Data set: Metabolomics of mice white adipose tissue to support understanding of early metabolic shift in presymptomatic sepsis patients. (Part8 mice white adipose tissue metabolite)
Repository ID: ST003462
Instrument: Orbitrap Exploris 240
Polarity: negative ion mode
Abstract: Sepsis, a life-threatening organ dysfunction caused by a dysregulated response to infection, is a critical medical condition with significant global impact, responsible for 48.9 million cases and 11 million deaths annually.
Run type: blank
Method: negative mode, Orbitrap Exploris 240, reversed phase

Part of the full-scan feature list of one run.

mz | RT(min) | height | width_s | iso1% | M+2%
130.984 | 9.57 | 3.1e4 | 5 | - | -
206.979 | 9.57 | 3.1e4 | 7 | - | -
309.174 | 9.57 | 2.9e4 | 5 | - | -
209.929 | 9.57 | 2.6e4 | 16 | - | -
191.932 | 9.58 | 4.7e4 | 55 | - | -
327.832 | 9.58 | 4.4e4 | 64 | - | -
790.694 | 9.58 | 3.9e4 | 12 | - | -
89.941 | 9.58 | 3.2e4 | 4 | - | -
222.841 | 9.58 | 3.2e4 | 7 | - | -
193.997 | 9.58 | 3.0e4 | 6 | - | -
199.851 | 9.58 | 2.9e4 | 11 | - | -
493.819 | 9.58 | 2.9e4 | 4 | - | -
750.722 | 9.58 | 2.7e4 | 5 | - | -
661.384 | 9.59 | 8.4e4 | 4 | - | -
666.060 | 9.59 | 6.2e4 | 7 | 45 | -
224.909 | 9.59 | 5.0e4 | 69 | - | -
343.893 | 9.59 | 3.2e4 | 24 | - | -
324.908 | 9.59 | 3.2e4 | 5 | - | -
117.000 | 9.60 | 3.8e4 | 32 | - | -
778.711 | 9.60 | 3.4e4 | 7 | - | -
141.868 | 9.60 | 3.3e4 | 9 | - | -
187.947 | 9.60 | 2.7e4 | 7 | - | -
860.677 | 9.62 | 3.3e4 | 12 | - | -
350.857 | 9.62 | 3.2e4 | 5 | - | -
454.135 | 9.62 | 3.0e4 | 7 | - | -
134.988 | 9.62 | 2.5e4 | 9 | - | -
102.933 | 9.63 | 8.0e4 | 6 | - | -
480.812 | 9.64 | 3.8e4 | 18 | - | -
426.103 | 9.64 | 3.0e4 | 8 | - | -
236.920 | 9.64 | 2.8e4 | 28 | - | -
495.791 | 9.64 | 2.5e4 | 6 | - | -
202.929 | 9.65 | 3.1e4 | 9 | - | -
173.876 | 9.65 | 3.1e4 | 9 | - | -
679.705 | 9.65 | 2.9e4 | 7 | - | -
217.872 | 9.66 | 3.2e4 | 14 | - | -
321.872 | 9.66 | 2.9e4 | 10 | - | -
418.846 | 9.66 | 2.7e4 | 5 | - | -
402.851 | 9.66 | 2.7e4 | 6 | - | -
152.978 | 9.66 | 2.7e4 | 4 | - | -
257.920 | 9.67 | 4.6e4 | 132 | - | -
132.923 | 9.67 | 4.2e4 | 41 | - | -
256.868 | 9.67 | 3.9e4 | 20 | - | -
790.696 | 9.67 | 3.5e4 | 8 | - | -
756.740 | 9.67 | 3.5e4 | 7 | - | -
342.825 | 9.67 | 2.7e4 | 24 | - | -
191.946 | 9.67 | 2.5e4 | 7 | - | -
432.182 | 9.67 | 2.5e4 | 5 | - | -
142.929 | 9.68 | 4.6e4 | 7 | - | -
165.844 | 9.68 | 4.1e4 | 38 | - | -
186.934 | 9.68 | 3.9e4 | 12 | - | -
131.944 | 9.68 | 3.4e4 | 14 | - | -
100.953 | 9.68 | 2.9e4 | 5 | - | -
446.088 | 9.69 | 6.8e4 | 3 | - | -
436.060 | 9.69 | 4.7e4 | 3 | - | -
294.954 | 9.69 | 4.7e4 | 41 | - | -
319.890 | 9.69 | 3.5e4 | 12 | - | -
256.921 | 9.69 | 2.8e4 | 5 | - | -
102.934 | 9.70 | 8.2e4 | 13 | - | -
339.807 | 9.70 | 5.2e4 | 62 | - | -
408.843 | 9.70 | 3.2e4 | 7 | - | -
372.900 | 9.70 | 3.2e4 | 5 | - | -
201.867 | 9.70 | 3.1e4 | 7 | - | -
550.799 | 9.70 | 2.9e4 | 5 | - | -
750.723 | 9.70 | 2.8e4 | 5 | - | -
598.854 | 9.71 | 4.1e4 | 28 | - | -
209.919 | 9.71 | 3.7e4 | 4 | - | -
678.796 | 9.71 | 3.6e4 | 9 | - | -
306.908 | 9.71 | 3.4e4 | 32 | - | -
165.894 | 9.71 | 3.2e4 | 11 | - | -
204.974 | 9.71 | 3.1e4 | 7 | - | -
299.824 | 9.71 | 3.1e4 | 10 | - | -
462.878 | 9.74 | 8.0e4 | 53 | - | -
324.908 | 9.74 | 3.9e4 | 26 | - | -
394.817 | 9.74 | 3.1e4 | 11 | - | -
517.779 | 9.75 | 3.8e4 | 55 | - | -
328.891 | 9.75 | 2.9e4 | 7 | - | -
489.825 | 9.76 | 4.4e4 | 38 | - | -
535.808 | 9.76 | 3.4e4 | 17 | - | -
333.865 | 9.76 | 3.3e4 | 6 | - | -
135.895 | 9.76 | 3.2e4 | 11 | - | -
184.890 | 9.77 | 3.7e4 | 5 | - | -
556.720 | 9.77 | 3.7e4 | 45 | - | -
624.708 | 9.77 | 3.2e4 | 16 | - | -
157.863 | 9.77 | 3.2e4 | 28 | - | -
562.777 | 9.77 | 3.0e4 | 4 | - | -
211.925 | 9.77 | 2.6e4 | 5 | - | -
105.017 | 9.77 | 2.6e4 | 9 | - | -
450.842 | 9.78 | 2.6e4 | 5 | - | -
544.818 | 9.79 | 4.3e4 | 57 | - | -
318.798 | 9.79 | 3.8e4 | 42 | - | -
251.915 | 9.79 | 3.7e4 | 5 | - | -
173.876 | 9.79 | 3.1e4 | 3 | - | -
452.923 | 9.79 | 2.9e4 | 15 | - | -
402.851 | 9.79 | 2.6e4 | 4 | - | -
220.945 | 9.79 | 2.5e4 | 5 | - | -
251.938 | 9.80 | 4.3e4 | 24 | - | -
860.678 | 9.80 | 4.1e4 | 17 | - | -
602.765 | 9.80 | 3.9e4 | 30 | - | -
380.922 | 9.80 | 3.8e4 | 18 | - | -
522.775 | 9.80 | 2.8e4 | 5 | - | -
488.808 | 9.80 | 2.6e4 | 10 | - | -
576.862 | 9.81 | 3.9e4 | 16 | - | -
309.174 | 9.81 | 3.5e4 | 9 | - | -
203.074 | 9.81 | 3.4e4 | 15 | - | -
330.899 | 9.81 | 3.0e4 | 14 | - | -
193.997 | 9.81 | 2.8e4 | 5 | - | -
630.765 | 9.82 | 4.0e4 | 14 | - | -
541.824 | 9.82 | 3.6e4 | 14 | - | -
146.884 | 9.82 | 3.3e4 | 14 | - | -
305.870 | 9.82 | 3.1e4 | 4 | - | -
437.814 | 9.82 | 3.0e4 | 5 | - | -
166.994 | 9.82 | 2.8e4 | 7 | - | -
187.889 | 9.83 | 4.2e4 | 24 | - | -
238.858 | 9.83 | 3.7e4 | 32 | - | -
178.961 | 9.83 | 3.1e4 | 14 | - | -
237.959 | 9.83 | 3.0e4 | 5 | - | -
337.876 | 9.83 | 2.6e4 | 12 | - | -
83.931 | 9.85 | 5.8e4 | 23 | - | -
235.827 | 9.85 | 4.2e4 | 5 | - | -
244.884 | 9.85 | 4.0e4 | 27 | - | -
398.887 | 9.85 | 3.9e4 | 36 | - | -
325.907 | 9.85 | 3.3e4 | 13 | - | -
222.841 | 9.85 | 3.2e4 | 15 | - | -
597.790 | 9.85 | 3.0e4 | 5 | - | -
362.941 | 9.86 | 5.0e4 | 124 | - | -
89.941 | 9.86 | 4.2e4 | 43 | - | -
206.855 | 9.86 | 3.9e4 | 17 | - | -
538.826 | 9.86 | 3.8e4 | 21 | - | -
511.818 | 9.86 | 3.1e4 | 7 | - | -
525.773 | 9.86 | 2.5e4 | 9 | - | -
754.740 | 9.87 | 5.6e4 | 85 | - | -
372.901 | 9.87 | 3.0e4 | 5 | - | -
257.906 | 9.87 | 2.9e4 | 8 | - | -
610.810 | 9.88 | 5.9e4 | 157 | - | -
617.768 | 9.88 | 3.6e4 | 34 | - | -
530.792 | 9.88 | 3.3e4 | 5 | - | -
263.866 | 9.88 | 3.3e4 | 6 | - | -
330.827 | 9.88 | 3.1e4 | 7 | - | -
246.908 | 9.88 | 3.1e4 | 6 | - | -
119.033 | 9.88 | 2.7e4 | 6 | - | -
182.902 | 9.89 | 3.7e4 | 27 | - | -
186.114 | 9.89 | 3.5e4 | 9 | - | -
344.864 | 9.89 | 3.0e4 | 7 | - | -
384.935 | 9.90 | 4.6e4 | 104 | - | -
468.817 | 9.90 | 4.3e4 | 7 | - | -
147.935 | 9.90 | 3.6e4 | 43 | - | -
176.949 | 9.90 | 3.6e4 | 49 | - | -
256.921 | 9.90 | 3.4e4 | 3 | - | -
403.850 | 9.90 | 3.1e4 | 10 | - | -
178.904 | 9.90 | 3.0e4 | 18 | - | -
218.868 | 9.90 | 2.6e4 | 11 | - | -
333.864 | 9.90 | 2.6e4 | 10 | - | -
477.779 | 9.91 | 3.6e4 | 10 | - | -
463.890 | 9.91 | 3.6e4 | 15 | - | -
327.906 | 9.91 | 3.3e4 | 6 | - | -
290.890 | 9.91 | 3.1e4 | 13 | - | -
187.098 | 9.91 | 2.9e4 | 9 | - | -
690.750 | 9.92 | 4.0e4 | 11 | - | -
624.707 | 9.92 | 3.7e4 | 18 | - | -
616.767 | 9.92 | 3.5e4 | 5 | - | -
451.808 | 9.92 | 2.8e4 | 9 | - | -
114.949 | 9.93 | 4.8e4 | 35 | - | -
454.135 | 9.93 | 3.3e4 | 9 | - | -
385.163 | 9.93 | 3.3e4 | 7 | - | -
135.895 | 9.93 | 3.1e4 | 7 | - | -
191.937 | 9.93 | 2.7e4 | 4 | - | -
318.891 | 9.93 | 2.5e4 | 5 | - | -
102.934 | 9.94 | 7.2e4 | 5 | - | -
426.103 | 9.94 | 4.9e4 | 15 | - | -
248.922 | 9.94 | 4.4e4 | 38 | - | -
766.696 | 9.94 | 3.1e4 | 6 | - | -
191.946 | 9.94 | 2.9e4 | 14 | - | -
203.074 | 9.94 | 2.8e4 | 6 | - | -
349.867 | 9.96 | 5.3e4 | 7 | - | -
131.944 | 9.96 | 4.2e4 | 25 | - | -
149.004 | 9.96 | 4.1e4 | 68 | - | -
262.859 | 9.96 | 3.5e4 | 9 | - | -
126.905 | 9.96 | 3.3e4 | 5 | - | -
184.890 | 9.96 | 3.1e4 | 13 | - | -
335.881 | 9.96 | 2.9e4 | 5 | - | -
522.777 | 9.97 | 3.7e4 | 11 | - | -
328.890 | 9.97 | 3.1e4 | 13 | - | -
398.887 | 9.97 | 2.6e4 | 8 | - | -
790.694 | 9.98 | 3.7e4 | 5 | - | -
619.016 | 9.99 | 4.3e4 | 3 | - | -
188.888 | 9.99 | 3.9e4 | 42 | - | -
778.711 | 10.00 | 4.5e4 | 39 | - | -
319.890 | 10.00 | 3.0e4 | 9 | - | -
216.871 | 10.01 | 4.7e4 | 13 | - | -
260.902 | 10.01 | 4.3e4 | 21 | - | -
690.751 | 10.01 | 4.0e4 | 3 | - | -
284.878 | 10.01 | 3.8e4 | 7 | - | -
630.764 | 10.01 | 3.7e4 | 15 | - | -
259.872 | 10.01 | 3.4e4 | 3 | - | -
292.883 | 10.01 | 2.8e4 | 13 | - | -
494.815 | 10.01 | 2.8e4 | 6 | - | -
306.924 | 10.01 | 2.5e4 | 10 | - | -
209.919 | 10.02 | 4.8e4 | 7 | - | -
579.811 | 10.02 | 3.3e4 | 13 | - | -
348.839 | 10.02 | 3.2e4 | 5 | - | -
